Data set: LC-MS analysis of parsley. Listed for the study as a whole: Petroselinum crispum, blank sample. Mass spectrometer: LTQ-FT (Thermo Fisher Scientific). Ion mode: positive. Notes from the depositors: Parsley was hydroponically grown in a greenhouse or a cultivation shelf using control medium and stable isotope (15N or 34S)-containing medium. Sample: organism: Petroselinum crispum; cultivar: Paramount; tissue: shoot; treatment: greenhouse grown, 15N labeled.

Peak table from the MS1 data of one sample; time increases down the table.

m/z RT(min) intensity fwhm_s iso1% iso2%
288.0984 75.79 2.2e4 21 - -
681.3244 75.79 2.1e4 44 - -
221.1665 75.82 7.4e4 14 - -
665.3506 75.82 3.3e4 44 42 -
581.6154 75.82 3.2e4 17 - -
526.2234 75.82 3.1e4 15 - -
650.0389 75.82 2.8e4 15 - -
613.9257 75.82 2.3e4 19 - -
480.4668 75.82 2.2e4 13 - -
581.6048 75.85 4.5e4 9 - -
526.2142 75.85 4.4e4 11 - -
613.9154 75.85 3.5e4 11 - -
480.4580 75.85 3.5e4 7 - -
736.6969 75.85 3.0e4 13 - -
625.3580 75.85 3.0e4 50 43 -
1381.2536 75.85 2.9e4 9 - -
690.6534 75.85 2.7e4 17 - -
552.5242 75.85 2.4e4 11 - -
183.0860 75.88 2.5e4 16 - -
607.3475 75.91 5.1e4 62 - -
221.1666 75.94 6.3e4 12 - -
581.6314 75.94 2.6e4 8 - -
526.2384 75.97 2.3e4 10 - -
425.2384 76.14 3.3e4 21 20 10
183.0863 76.20 2.4e4 21 10 -
696.4160 76.23 8.4e4 18 34 11
679.3894 76.23 4.5e4 18 36 9
581.6022 76.47 2.9e4 10 - -
613.9073 76.50 2.2e4 21 - -
581.6238 76.56 3.0e4 11 - -
526.2308 76.56 2.9e4 8 - -
613.9349 76.56 2.1e4 46 - -
581.5926 76.60 2.6e4 11 - -
526.2044 76.60 2.6e4 11 - -
183.0860 76.60 2.5e4 19 - -
650.0119 76.60 2.3e4 13 - -
220.1696 76.60 2.1e4 25 15 -
581.6032 76.63 3.0e4 9 - -
480.4575 76.63 2.1e4 9 - -
526.2132 76.66 2.9e4 21 - -
650.0244 76.66 2.6e4 9 - -
381.2122 76.66 2.2e4 19 24 -
183.0863 76.72 2.6e4 12 9 -
581.6295 76.75 2.1e4 10 - -
183.0858 76.96 2.3e4 87 12 -
187.1815 76.96 2.1e4 14 14 -
187.1818 77.06 2.6e4 26 15 -
187.1823 77.09 3.8e4 22 10 -
489.2845 77.25 4.8e4 27 31 -
372.2230 77.25 4.3e4 23 13 -
524.3218 77.25 2.3e4 29 27 -
1114.5354 77.32 1.0e5 21 95 -
1114.2857 77.32 7.4e4 19 156 -
1114.0361 77.36 4.3e4 21 - -
599.4094 77.40 7.9e4 16 42 9
183.0863 77.47 2.7e4 83 - -
209.1171 77.70 2.5e4 6 - -
275.1901 77.76 8.5e4 22 21 -
506.3319 77.80 6.8e4 16 25 -
194.0928 77.80 2.2e4 8 - -
471.2948 77.86 2.7e4 20 26 -
210.1204 77.96 5.8e4 8 - -
194.0931 78.06 1.1e5 29 17 -
210.1197 78.09 5.3e4 13 13 -
581.5958 78.09 3.2e4 25 - -
526.2068 78.09 2.8e4 21 - -
650.0160 78.09 2.6e4 27 - -
613.9067 78.09 2.3e4 35 - -
526.2137 78.12 3.6e4 33 - -
480.4544 78.12 2.5e4 13 - -
552.5245 78.12 2.3e4 23 - -
251.1469 78.15 5.1e4 11 - -
613.9170 78.15 2.9e4 23 - -
1381.2668 78.15 2.6e4 25 - -
581.6136 78.18 4.6e4 11 - -
526.2201 78.18 3.3e4 17 - -
480.4665 78.18 3.0e4 9 - -
479.2805 78.18 2.9e4 21 25 -
581.6235 78.18 2.4e4 9 - -
1105.0277 78.18 2.3e4 15 - -
526.2323 78.18 2.1e4 7 - -
650.0327 78.21 4.6e4 11 - -
526.2244 78.21 4.2e4 15 - -
613.9253 78.21 3.3e4 13 - -
736.7000 78.21 2.9e4 11 - -
690.6603 78.21 2.8e4 11 - -
552.5330 78.21 2.6e4 9 - -
478.2922 78.21 2.5e4 19 24 29
581.6063 78.27 3.7e4 31 - -
480.4610 78.27 2.3e4 19 - -
194.0933 78.34 4.8e4 14 - -
381.2036 78.71 5.4e4 21 24 -
739.4181 78.71 4.9e4 17 44 10
357.2059 78.71 3.9e4 27 26 14
397.1775 78.75 2.4e4 21 28 -
209.1173 78.82 3.0e4 31 9 -
183.0862 78.85 2.6e4 39 - -
183.0863 78.95 2.5e4 14 - -
183.0863 79.17 2.5e4 15 - -
493.3368 79.31 2.6e4 19 24 -
